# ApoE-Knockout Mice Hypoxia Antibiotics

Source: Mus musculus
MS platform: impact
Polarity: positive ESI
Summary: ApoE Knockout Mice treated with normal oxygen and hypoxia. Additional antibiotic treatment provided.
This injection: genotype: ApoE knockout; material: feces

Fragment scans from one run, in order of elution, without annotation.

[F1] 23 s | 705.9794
strong (>30%): 602.0219 690.0009 705.9785
medium (5-30%): 110.9732 125.9893 250.9364 433.7041 462.0332 492.2919 540.0136 546.6373 575.6553 582.0233 597.1957 603.0278 607.6748 665.5565 671.0029 685.9660 686.9827 691.0031 703.9855

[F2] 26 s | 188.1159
strong (>30%): 84.9579 118.9194 136.9315 154.9415
medium (5-30%): 91.0550 98.0545 102.9709 109.9916 110.0647 115.0525 125.0679 132.0349 134.9986 137.0401 140.0002 144.0463 150.9776 151.8941 164.9040 166.0054 172.9493 174.8804

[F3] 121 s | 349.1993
strong (>30%): 145.0635 163.0746 347.1831
medium (5-30%): 105.0688 110.0717 119.0833 120.0816 143.0863 145.0997 147.1135 159.0777 161.0953 183.1163 185.0944 199.1093 209.1329 225.1249 225.1629 237.1648 249.1646 267.1705 329.1693

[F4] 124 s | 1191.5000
strong (>30%): 462.2669 463.2698 480.2772 498.2875
medium (5-30%): 337.2517 464.2675 478.2615 481.2797 499.2902 500.2885 516.2974 1013.5771 1014.5806 1031.5874 1032.5900 1111.5408
weak (<5%): 482.2770 517.2993 1015.5777 1033.5928 1093.5369 1112.5444

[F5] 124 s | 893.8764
strong (>30%): 462.2664 480.2757
medium (5-30%): 319.2418 337.2519 338.2551 463.2687 464.2670 481.2785 498.2869 499.2888
weak (<5%): 126.0206 208.0626 209.1330 227.1411 352.1544 420.2195 460.2504 465.2687 478.2617 482.2780 500.2903 516.2985

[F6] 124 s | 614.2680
strong (>30%): 337.2514 462.2655 463.2692
medium (5-30%): 126.0211 208.0628 213.1626 227.1430 319.2411 338.2553 464.2666 480.2747
weak (<5%): 159.1156 199.1472 209.1317 227.1783 229.1580 241.1588 241.1930 320.2447 352.1563 481.2786 498.2846

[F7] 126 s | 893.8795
strong (>30%): 462.2664 463.2689 480.2766
medium (5-30%): 126.0214 337.2517 338.2556 464.2670 481.2791 498.2863 499.2901 516.2962
weak (<5%): 208.0649 209.1351 227.1425 319.2393 320.2421 352.1580 354.1718 420.2159 482.2796 500.2894 517.3030

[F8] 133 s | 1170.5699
strong (>30%): 591.3174 592.3200 593.3322
medium (5-30%): 343.1640 594.3354 595.3424
weak (<5%): 344.1703 464.2830 466.2338 467.2401 468.2469 469.2542

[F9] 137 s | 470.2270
strong (>30%): 345.1424
medium (5-30%): 107.0839 133.1007 167.1067 180.1012 213.1019 287.1373 327.1325 346.1454 347.1531 406.3074
weak (<5%): 109.0989 143.0894 147.1151 149.1327 156.0745 175.1469 185.1332 213.1616 284.1184 285.1237 299.1414

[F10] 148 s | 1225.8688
strong (>30%): 355.2630 373.2736
medium (5-30%): 356.2658 374.2766 391.2833
weak (<5%): 159.1157 337.2514 338.2542 357.2682 375.2795 392.2867 409.2932 817.5786 818.5819

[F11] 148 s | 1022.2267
strong (>30%): 355.2624 373.2730
medium (5-30%): 337.2517 356.2650 374.2755 391.2837
weak (<5%): 159.1152 161.1313 181.1211 207.1379 313.2144 319.2408 338.2550 343.2622 345.2753 357.2686 375.2787 392.2885 409.2943 817.5789 818.5876

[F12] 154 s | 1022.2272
strong (>30%): 355.2625 373.2731 374.2761 391.2837
medium (5-30%): 159.1143 337.2514 356.2652 392.2861
weak (<5%): 161.1321 165.1249 173.1323 221.1507 227.1808 319.2395 338.2532 343.2638 357.2707 375.2824 393.2879 413.3053 817.5828 818.5856
